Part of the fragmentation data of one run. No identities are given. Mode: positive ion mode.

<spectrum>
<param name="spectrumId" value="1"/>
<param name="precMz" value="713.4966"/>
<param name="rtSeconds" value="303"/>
<mz>59.0637 162.9557 184.0737 416.1876 444.2201 453.3297 503.2938 510.3693 514.4578 522.4490 524.4836 526.3623 530.4355 616.1863 638.4410 653.1232 654.1262 654.1703 654.4280 695.4893 713.5002</mz>
<intensity>3 1 3 1 2 1 3 1 3 1 1 1 1 1 1 1 4 1 13 1 100</intensity>
</spectrum>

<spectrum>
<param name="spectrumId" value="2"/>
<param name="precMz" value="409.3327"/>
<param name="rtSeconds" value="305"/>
<mz>57.0729 71.0872 85.1046 149.0223 151.0750 163.0731 165.0894 177.0911 179.1052 191.1059 195.0365 215.1422 247.1700 251.1628 261.1880 265.1791 279.1975 307.2296 335.2596 373.3056 391.3211 409.3319</mz>
<intensity>8 6 6 9 16 9 14 13 5 12 13 5 5 12 5 10 5 5 7 9 7 100</intensity>
</spectrum>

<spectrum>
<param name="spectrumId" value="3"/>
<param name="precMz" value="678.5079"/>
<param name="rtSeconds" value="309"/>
<mz>184.0731 559.1658 616.1790 617.1810 618.1833 678.5159</mz>
<intensity>25 2 1 9 54 100</intensity>
</spectrum>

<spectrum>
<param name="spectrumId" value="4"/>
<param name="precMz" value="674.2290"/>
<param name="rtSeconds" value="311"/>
<mz>557.1641 614.1822 616.1777 674.2297</mz>
<intensity>4 20 100 21</intensity>
</spectrum>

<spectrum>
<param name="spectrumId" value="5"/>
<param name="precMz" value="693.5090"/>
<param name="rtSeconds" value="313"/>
<mz>59.0616 184.0782 428.3642 437.2739 487.3802 488.3883 495.3989 503.3727 510.3681 546.4393 574.1644 589.2130 615.1694 616.1750 617.1703 633.1768 658.5134 675.4396 675.4745 676.4775 691.3146 693.5089</mz>
<intensity>2 2 10 2 2 1 2 2 6 9 2 1 1 2 3 42 1 2 5 1 1 100</intensity>
</spectrum>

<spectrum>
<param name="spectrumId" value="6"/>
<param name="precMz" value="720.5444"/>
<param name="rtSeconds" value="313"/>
<mz>184.0729 428.3638 429.3645 461.7899 487.3763 488.3776 500.4820 503.3708 518.4965 546.4365 547.4420 616.1785 617.1865 660.1418 674.2259 680.4334 685.5508 690.9982 691.4982 702.5338 703.5060 720.5354</mz>
<intensity>3 4 6 1 1 2 7 1 5 1 5 14 2 2 1 2 1 5 1 1 1 100</intensity>
</spectrum>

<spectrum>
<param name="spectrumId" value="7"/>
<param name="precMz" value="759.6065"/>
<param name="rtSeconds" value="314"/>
<mz>184.0724 185.0762 503.3363 505.3526 540.4775 575.5064 587.4758 615.5028 618.5182 664.4750 701.5591 723.5260 741.5643 757.1381</mz>
<intensity>59 4 4 2 11 3 3 2 12 5 100 3 20 4</intensity>
</spectrum>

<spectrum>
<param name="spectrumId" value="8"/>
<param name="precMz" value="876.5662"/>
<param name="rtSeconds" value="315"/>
<mz>313.2740 577.5214 599.5045 603.5332 841.5967 859.5361</mz>
<intensity>5 6 100 3 3 18</intensity>
</spectrum>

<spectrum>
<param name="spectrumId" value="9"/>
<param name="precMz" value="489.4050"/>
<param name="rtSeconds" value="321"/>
<mz>59.0646 167.0695 429.3731 431.3526 487.8598 489.4051</mz>
<intensity>65 2 4 14 2 100</intensity>
</spectrum>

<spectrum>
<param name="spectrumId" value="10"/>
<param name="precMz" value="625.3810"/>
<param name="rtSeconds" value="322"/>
<mz>116.9686 195.0362 339.2897 431.3529 625.3802</mz>
<intensity>9 100 13 5 45</intensity>
</spectrum>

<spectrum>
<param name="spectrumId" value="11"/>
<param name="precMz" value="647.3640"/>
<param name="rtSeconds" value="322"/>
<mz>187.0364 201.0424 217.0179 451.8964 453.3356 453.3947 647.3633</mz>
<intensity>18 3 8 2 100 4 57</intensity>
</spectrum>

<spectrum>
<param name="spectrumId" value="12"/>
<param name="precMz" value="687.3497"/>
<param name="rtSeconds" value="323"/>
<mz>59.0654 195.0345 195.0473 279.1573 282.0447 356.0745 375.2682 413.2535 428.3640 453.3326 545.4164 546.4752 583.2912 627.3334 627.3610 646.2969 669.5963 670.4617 687.3433</mz>
<intensity>11 38 15 36 6 7 21 29 15 15 58 33 26 40 71 45 9 9 100</intensity>
</spectrum>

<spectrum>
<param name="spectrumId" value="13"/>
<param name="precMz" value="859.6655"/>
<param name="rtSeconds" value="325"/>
<mz>59.0639 184.0729 413.2667 557.1616 616.1740 625.5238 841.6119 841.6531 859.6629</mz>
<intensity>1 11 2 1 3 1 1 1 100</intensity>
</spectrum>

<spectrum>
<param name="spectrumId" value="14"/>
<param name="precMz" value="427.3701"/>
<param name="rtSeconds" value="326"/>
<mz>69.0730 71.0874 121.1013 129.0533 139.1121 149.0958 151.0740 165.0907 175.1131 177.0894 185.1170 189.0935 191.1064 203.1075 203.1278 205.1215 231.1386 269.2175 297.2437 315.2523 399.3550 409.3515</mz>
<intensity>5 6 9 6 20 9 5 83 5 8 100 5 11 9 11 14 6 7 7 17 5 8</intensity>
</spectrum>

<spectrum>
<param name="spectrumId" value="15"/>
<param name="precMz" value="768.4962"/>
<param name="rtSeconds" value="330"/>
<mz>184.0731 277.2168 293.2123 294.2145 310.2751 361.2734 439.3408 440.3475 441.3485 467.3790 477.3195 494.3219 495.3278 589.4809 591.5016 606.4866 607.4847 709.4225 733.5580 750.5416 751.5671 768.5046</mz>
<intensity>11 2 2 2 2 6 4 2 2 3 3 4 5 2 2 2 4 13 6 2 8 100</intensity>
</spectrum>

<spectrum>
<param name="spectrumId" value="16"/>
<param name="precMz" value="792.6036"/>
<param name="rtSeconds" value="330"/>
<mz>184.0735 293.2116 339.2904 428.3647 429.3686 465.3568 467.3745 493.3169 519.3324 521.3484 547.3629 547.4418 577.4473 599.1681 601.5172 603.4650 603.5262 631.4941 733.4254 757.5657 774.5676 775.5649</mz>
<intensity>26 92 39 25 33 100 17 63 28 72 28 27 17 14 16 62 24 81 15 69 14 70</intensity>
</spectrum>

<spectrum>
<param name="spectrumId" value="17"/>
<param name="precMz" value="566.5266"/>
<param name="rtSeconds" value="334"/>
<mz>59.0632 60.0671 60.0819 177.0903 178.0973 191.1429 262.2552 303.2355 372.0604 374.3187 429.3787 430.3787 489.3946 490.3973 506.4358 548.4482 549.3978 566.5273</mz>
<intensity>69 5 2 7 3 3 6 3 6 2 13 37 25 100 6 6 2 37</intensity>
</spectrum>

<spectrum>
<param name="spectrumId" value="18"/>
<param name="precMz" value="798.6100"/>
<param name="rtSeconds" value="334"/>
<mz>293.2140 327.2905 339.2915 411.0479 453.3602 459.2494 460.2519 471.3698 483.3758 491.3363 507.3388 525.3412 599.5089 605.0750 605.4786 613.5200 626.5224 711.4287 763.5800 780.5278 781.5881 798.6115</mz>
<intensity>6 8 5 7 8 11 13 5 6 5 6 12 4 4 17 70 4 5 15 5 4 100</intensity>
</spectrum>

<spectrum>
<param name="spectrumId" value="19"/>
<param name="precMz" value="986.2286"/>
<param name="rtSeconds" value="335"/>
<mz>598.1672 792.1959 986.2246</mz>
<intensity>5 100 20</intensity>
</spectrum>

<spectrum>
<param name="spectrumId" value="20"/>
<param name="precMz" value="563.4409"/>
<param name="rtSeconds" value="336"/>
<mz>58.8902 59.0632 147.1158 167.0712 195.0357 313.2798 335.2562 427.3507 445.3723 461.3502 473.3683 473.8672 485.3499 503.3648 545.3501 546.3243 563.4413</mz>
<intensity>2 39 1 1 1 1 1 2 4 1 1 2 2 2 3 2 100</intensity>
</spectrum>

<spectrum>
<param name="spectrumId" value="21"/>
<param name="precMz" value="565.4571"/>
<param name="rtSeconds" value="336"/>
<mz>59.0641 177.0907 195.0359 329.0078 371.0557 372.0589 383.3715 401.3757 428.3590 429.3737 487.4275 489.3945 505.4385 547.4449 565.4580</mz>
<intensity>59 6 6 4 16 5 2 3 4 29 5 100 5 3 84</intensity>
</spectrum>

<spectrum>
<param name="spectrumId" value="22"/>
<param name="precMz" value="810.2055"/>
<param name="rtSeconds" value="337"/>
<mz>557.1644 616.1778 625.5201 810.2072</mz>
<intensity>4 100 11 92</intensity>
</spectrum>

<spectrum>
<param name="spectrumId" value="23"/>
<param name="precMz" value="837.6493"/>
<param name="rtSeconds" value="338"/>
<mz>59.0641 275.1985 419.3521 420.2524 494.3958 564.3639 577.5211 589.4800 647.4997 648.4854 651.5350 652.5388 693.4516 720.4661 777.4982 779.5442 784.5810 802.5965 820.6004 834.9865 837.6526</mz>
<intensity>3 1 2 1 1 1 8 1 1 1 4 23 1 2 2 2 1 2 1 1 100</intensity>
</spectrum>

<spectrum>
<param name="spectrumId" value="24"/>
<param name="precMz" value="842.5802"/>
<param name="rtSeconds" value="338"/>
<mz>59.0648 184.0751 293.2139 339.2895 389.3090 491.3316 497.3836 547.4063 551.3525 615.5044 649.1663 652.5415 725.5594 747.5768 782.5178 784.5369 784.5768 789.5822 824.5686 824.6050 825.5862 842.5820</mz>
<intensity>2 2 3 4 4 2 1 2 2 2 2 2 2 1 2 3 5 4 2 6 4 100</intensity>
</spectrum>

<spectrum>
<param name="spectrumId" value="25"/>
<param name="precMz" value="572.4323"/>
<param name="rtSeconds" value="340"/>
<mz>160.1117 165.0913 177.0910 191.1040 205.1236 219.1411 344.1826 411.3575 414.2579 429.3725 447.3807 452.3810 454.4095 508.3705 526.4258 554.4086 554.4261 570.6005 572.4298</mz>
<intensity>1 11 1 1 1 2 1 1 1 43 16 1 1 1 6 1 3 1 100</intensity>
</spectrum>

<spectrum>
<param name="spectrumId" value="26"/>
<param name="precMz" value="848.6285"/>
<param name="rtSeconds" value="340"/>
<mz>59.0657 184.0731 275.2020 293.2103 521.3834 549.4872 557.3419 573.5510 575.3580 575.5040 605.4781 761.4480 780.5498 789.5096 790.5672 795.6245 813.5875 830.6362 831.6018 845.9323 848.6264</mz>
<intensity>1 8 1 15 22 1 1 1 43 1 25 1 4 1 2 2 7 2 10 1 100</intensity>
</spectrum>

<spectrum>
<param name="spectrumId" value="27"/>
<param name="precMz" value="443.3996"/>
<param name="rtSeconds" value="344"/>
<mz>59.0639 95.0849 109.0655 123.0821 162.9462 171.1066 179.1104 213.1659 362.2597 371.2745 385.3496 407.3700 413.7932 425.3333 426.3143 426.3405 443.4000</mz>
<intensity>99 3 7 6 5 3 3 5 6 5 21 7 15 3 3 7 100</intensity>
</spectrum>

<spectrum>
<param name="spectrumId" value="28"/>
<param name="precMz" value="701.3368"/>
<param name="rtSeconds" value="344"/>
<mz>184.0728 185.8203 264.2731 265.2722 428.3716 546.4211 641.3060 683.5500 684.5595</mz>
<intensity>100 4 5 5 9 13 14 15 7</intensity>
</spectrum>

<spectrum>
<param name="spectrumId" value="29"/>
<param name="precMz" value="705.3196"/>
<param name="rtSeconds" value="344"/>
<mz>86.0980 125.0001 184.0731 185.0760 186.0778 687.5708 703.3427</mz>
<intensity>2 4 100 55 28 9 6</intensity>
</spectrum>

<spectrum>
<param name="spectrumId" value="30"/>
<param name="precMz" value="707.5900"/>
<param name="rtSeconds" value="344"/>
<mz>125.0007 184.0730 185.0765 186.0773 187.0807 689.5757 705.3538 705.5783 707.5828</mz>
<intensity>1 34 14 13 3 1 1 1 100</intensity>
</spectrum>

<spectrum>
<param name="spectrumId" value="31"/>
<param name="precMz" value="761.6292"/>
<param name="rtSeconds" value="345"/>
<mz>184.0735 703.5758 761.6219</mz>
<intensity>30 100 19</intensity>
</spectrum>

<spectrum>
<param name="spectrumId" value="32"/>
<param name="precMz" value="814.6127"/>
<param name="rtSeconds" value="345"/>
<mz>184.0732 629.5415 756.5560 814.6057</mz>
<intensity>18 6 100 37</intensity>
</spectrum>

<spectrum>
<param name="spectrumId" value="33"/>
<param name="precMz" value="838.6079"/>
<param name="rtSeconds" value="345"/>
<mz>184.0739 493.3892 505.3483 651.5410 652.5386 653.5442 663.4875 780.5557 787.6109 803.6111 820.6161</mz>
<intensity>14 6 3 5 9 52 4 100 3 3 3</intensity>
</spectrum>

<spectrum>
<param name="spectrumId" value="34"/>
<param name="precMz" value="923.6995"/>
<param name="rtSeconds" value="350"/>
<mz>59.0642 184.0755 293.2124 577.4454 578.4496 613.4821 615.4974 627.4600 629.4775 631.4967 641.4417 643.4572 678.4714 729.5232 729.5983 854.6583 870.6595 887.6804 888.6384 888.6691 905.6858 923.6970</mz>
<intensity>1 1 2 2 2 1 1 1 3 1 1 2 1 2 5 1 1 1 1 1 11 100</intensity>
</spectrum>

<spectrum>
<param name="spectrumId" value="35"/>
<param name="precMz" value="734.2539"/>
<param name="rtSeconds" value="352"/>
<mz>184.0733 185.0769 186.0771 437.2893 557.1663 616.1772 674.2288 717.5359 734.2527</mz>
<intensity>25 3 2 2 3 100 26 3 6</intensity>
</spectrum>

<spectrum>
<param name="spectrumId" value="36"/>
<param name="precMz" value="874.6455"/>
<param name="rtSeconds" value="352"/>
<mz>248.0286 293.2090 547.3993 557.3478 575.3556 575.5035 577.5183 583.5085 601.5167 603.5302 613.4755 631.4952 651.5334 689.4534 743.5079 787.4593 839.6063 856.6177 856.6620 857.6086 857.7629 874.6393</mz>
<intensity>2 4 11 3 14 10 6 2 8 2 2 9 16 3 2 4 8 4 3 7 2 100</intensity>
</spectrum>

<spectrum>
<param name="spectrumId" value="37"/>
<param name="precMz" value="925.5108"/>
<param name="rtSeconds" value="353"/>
<mz>184.0720 298.9933 341.3059 343.1942 459.2184 562.4598 615.5128 627.5349 629.4680 731.5984 763.4510 830.6238 856.6797 872.6614 881.6437 889.6619 890.6901 907.7066 908.6583 922.5790 922.7024 925.5175</mz>
<intensity>1 2 1 1 1 1 1 6 1 4 1 1 1 1 1 1 1 4 1 1 1 100</intensity>
</spectrum>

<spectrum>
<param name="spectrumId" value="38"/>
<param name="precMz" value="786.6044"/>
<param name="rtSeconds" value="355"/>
<mz>164.0089 184.0731 185.0758 186.0771 337.2703 601.5179 603.4728 623.5009 645.4843 727.4664 743.4599 768.5938</mz>
<intensity>3 53 3 3 2 100 6 3 33 20 16 6</intensity>
</spectrum>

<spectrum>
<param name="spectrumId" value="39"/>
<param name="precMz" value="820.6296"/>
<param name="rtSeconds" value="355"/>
<mz>184.0742 218.0195 293.2108 341.3044 493.3887 521.3470 522.3528 547.3630 549.3852 603.5346 604.5378 605.4753 605.5366 627.5315 628.5364 631.4921 760.5828 761.4508 785.5921 802.6000 803.6017 820.6279</mz>
<intensity>3 5 17 7 32 39 2 9 2 3 3 6 2 22 2 41 2 4 13 2 13 100</intensity>
</spectrum>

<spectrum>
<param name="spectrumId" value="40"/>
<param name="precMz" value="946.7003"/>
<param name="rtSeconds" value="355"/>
<mz>289.1791 293.2107 307.1899 367.2473 559.3625 587.4717 589.4792 601.4485 605.4766 619.4556 655.4191 673.4311 675.4384 775.5654 815.5956 875.6581 893.6479 910.6707 911.6601 928.6923 929.6712 946.6954</mz>
<intensity>3 5 1 1 1 1 1 4 11 3 5 5 1 1 1 1 7 1 12 2 9 100</intensity>
</spectrum>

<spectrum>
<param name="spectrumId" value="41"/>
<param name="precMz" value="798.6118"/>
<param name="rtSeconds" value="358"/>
<mz>184.0735 217.0168 293.2123 411.0468 467.3738 587.0556 599.4982 603.5368 605.0721 605.4779 740.5599 763.5936 780.5535</mz>
<intensity>14 3 2 5 3 3 3 10 4 3 100 3 3</intensity>
</spectrum>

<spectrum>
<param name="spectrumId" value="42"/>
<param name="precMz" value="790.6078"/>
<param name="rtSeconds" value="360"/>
<mz>184.0733 369.3514 603.5347 604.5377 605.5418 649.5194 732.5555</mz>
<intensity>20 3 4 7 32 9 100</intensity>
</spectrum>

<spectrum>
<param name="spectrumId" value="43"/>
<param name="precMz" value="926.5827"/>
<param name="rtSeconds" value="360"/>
<mz>184.0730 732.5543 926.5827</mz>
<intensity>12 100 33</intensity>
</spectrum>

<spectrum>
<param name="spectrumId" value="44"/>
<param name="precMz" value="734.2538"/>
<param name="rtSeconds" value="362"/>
<mz>184.0737 185.0764 186.0782 557.1711 616.1775 674.2279 732.2413 734.2556</mz>
<intensity>89 29 11 2 100 17 4 7</intensity>
</spectrum>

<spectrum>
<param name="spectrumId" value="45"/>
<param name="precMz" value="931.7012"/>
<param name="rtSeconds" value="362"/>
<mz>602.4396 603.4629 604.4518 605.4763 618.4525 621.4098 621.4801 653.5510 654.5610 657.4261 673.4368 675.4407 737.5615 739.5731 814.6012 878.6653 893.8674 895.6614 896.6667 913.6803 914.6846 931.6905</mz>
<intensity>2 2 1 3 1 1 1 14 1 2 1 4 1 1 1 1 1 5 6 14 4 100</intensity>
</spectrum>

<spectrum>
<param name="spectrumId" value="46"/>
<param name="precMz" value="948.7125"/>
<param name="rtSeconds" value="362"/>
<mz>291.1967 293.2118 559.3724 587.4654 589.4792 603.4592 605.4793 621.4709 639.4336 643.4516 657.4379 659.4472 675.4493 754.5345 877.6605 895.6675 913.6799 930.6757 931.6801 931.7141 945.7021 948.7181</mz>
<intensity>2 4 2 1 1 8 6 2 2 1 4 2 2 4 2 11 12 1 2 2 1 100</intensity>
</spectrum>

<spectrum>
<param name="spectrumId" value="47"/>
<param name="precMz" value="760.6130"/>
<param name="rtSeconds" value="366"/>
<mz>86.0981 125.0002 184.0735 185.0762 186.0779 758.1681</mz>
<intensity>3 6 100 55 30 12</intensity>
</spectrum>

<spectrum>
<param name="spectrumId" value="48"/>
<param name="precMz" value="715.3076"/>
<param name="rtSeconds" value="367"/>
<mz>59.0616 184.0745 184.0895 185.0737 261.2196 264.2676 574.4927 616.1894 655.1321 713.2704</mz>
<intensity>2 46 7 8 5 18 100 3 10 4</intensity>
</spectrum>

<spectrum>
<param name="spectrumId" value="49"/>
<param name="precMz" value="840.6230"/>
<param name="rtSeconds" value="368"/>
<mz>184.0728 654.5560 655.5561 782.5691 840.6171</mz>
<intensity>17 2 14 100 16</intensity>
</spectrum>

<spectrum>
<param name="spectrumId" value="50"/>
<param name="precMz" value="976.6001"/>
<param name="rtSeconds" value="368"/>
<mz>184.0732 782.5707 923.6939 941.7092 976.5997</mz>
<intensity>9 100 3 3 27</intensity>
</spectrum>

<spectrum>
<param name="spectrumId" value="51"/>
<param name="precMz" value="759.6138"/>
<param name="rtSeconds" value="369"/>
<mz>86.0990 125.0007 184.0735 184.8565 184.9664 185.0755 185.8247 496.3405 497.3438 503.3325 576.5074 757.1672</mz>
<intensity>4 10 100 8 5 36 2 3 6 2 3 20</intensity>
</spectrum>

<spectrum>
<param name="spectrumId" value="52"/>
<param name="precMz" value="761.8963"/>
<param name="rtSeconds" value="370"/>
<mz>125.0006 184.0739 185.0770 186.0782 187.0814 759.1766 759.5704</mz>
<intensity>4 100 44 31 5 3 10</intensity>
</spectrum>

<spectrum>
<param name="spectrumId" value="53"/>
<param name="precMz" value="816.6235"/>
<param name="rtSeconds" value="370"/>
<mz>184.0741 631.5577 758.5707 816.6200</mz>
<intensity>14 6 100 18</intensity>
</spectrum>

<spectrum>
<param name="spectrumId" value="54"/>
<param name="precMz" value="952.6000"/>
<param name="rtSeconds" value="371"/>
<mz>184.0740 758.5708 952.6020</mz>
<intensity>10 100 26</intensity>
</spectrum>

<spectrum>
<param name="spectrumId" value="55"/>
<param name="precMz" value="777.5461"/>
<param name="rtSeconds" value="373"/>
<mz>184.0735 428.3647 429.3693 467.3737 478.3296 479.2955 488.3847 489.3911 502.3306 504.3777 521.3457 546.4404 547.4418 575.5045 591.5375 592.5389 649.4261 718.4953 719.5957 759.5815 760.5807 777.5487</mz>
<intensity>2 5 8 2 6 2 2 2 6 3 2 2 5 3 2 13 2 2 2 3 11 100</intensity>
</spectrum>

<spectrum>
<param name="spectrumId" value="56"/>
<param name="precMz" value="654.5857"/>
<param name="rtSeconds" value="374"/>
<mz>197.1530 213.1477 263.2356 281.2482 321.2789 339.2903 601.5206 619.5274 637.5397</mz>
<intensity>2 3 5 6 36 100 5 3 19</intensity>
</spectrum>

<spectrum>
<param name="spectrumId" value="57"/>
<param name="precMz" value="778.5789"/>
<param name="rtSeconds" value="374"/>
<mz>184.0735 327.2910 340.2870 343.1967 465.3540 479.3343 505.3447 579.5328 589.4779 593.5449 603.5314 616.1793 623.5070 637.5210 720.5526 735.4288 743.5809 743.6215 760.5757 761.5908 776.1164 778.5772</mz>
<intensity>23 1 1 2 1 1 1 11 1 1 2 1 1 1 3 6 1 1 1 2 1 100</intensity>
</spectrum>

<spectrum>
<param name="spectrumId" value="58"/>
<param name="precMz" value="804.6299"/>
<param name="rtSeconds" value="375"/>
<mz>125.0006 184.0736 504.3423 522.3577 601.5162 605.5416 619.5549 621.4862 745.4763 746.5681 784.5848 786.5974 787.5999</mz>
<intensity>3 32 2 3 2 5 3 11 10 100 23 3 2</intensity>
</spectrum>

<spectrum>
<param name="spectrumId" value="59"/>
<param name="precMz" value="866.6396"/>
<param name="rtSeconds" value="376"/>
<mz>184.0732 808.5852 866.6389</mz>
<intensity>14 100 40</intensity>
</spectrum>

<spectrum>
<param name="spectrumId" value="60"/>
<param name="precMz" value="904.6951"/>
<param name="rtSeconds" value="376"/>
<mz>275.2001 293.2120 367.2494 559.4406 563.4678 577.4467 587.3979 589.4073 601.5250 603.5338 613.4149 627.5367 641.4451 659.4523 729.5414 747.5400 851.6382 869.6501 887.6631 904.6893</mz>
<intensity>1 15 1 1 1 38 1 1 1 1 1 2 2 27 1 3 2 32 8 100</intensity>
</spectrum>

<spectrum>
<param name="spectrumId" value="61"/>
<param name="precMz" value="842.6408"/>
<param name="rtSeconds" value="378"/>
<mz>184.0731 657.5735 784.5872 842.6369</mz>
<intensity>14 6 100 19</intensity>
</spectrum>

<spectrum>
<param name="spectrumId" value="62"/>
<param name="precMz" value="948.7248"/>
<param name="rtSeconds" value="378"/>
<mz>184.0732 293.2114 587.4648 589.4886 603.4604 605.4772 619.4614 621.4738 639.4201 657.4358 675.4468 754.5715 775.5797 784.5815 877.6542 879.6670 895.6665 897.6832 913.6757 930.6812 931.6873 948.7177</mz>
<intensity>2 4 1 3 4 9 2 6 1 4 12 2 1 3 2 3 6 2 15 1 5 100</intensity>
</spectrum>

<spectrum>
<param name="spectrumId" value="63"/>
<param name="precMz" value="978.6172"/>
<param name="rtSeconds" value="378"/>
<mz>184.0731 784.5857 978.6155</mz>
<intensity>10 100 26</intensity>
</spectrum>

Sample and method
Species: Homo sapiens
Study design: Lipidomics of subcutaneous white adipose tissue biopsies from patients carrying different hormone-sensitive lipase (HSL) variants. The design compares wild type, heterozygous and knockout HSL carriers.
Method: QTOF positive mode
Material: white subcutaneous adipose tissue
Title: Metabolomics Workbench ST000662 - GNPS - Lipidomics of hormone-sensitive lipase variants
Tags: Metabolomics Workbench, ST000662, MS analysis
MassIVE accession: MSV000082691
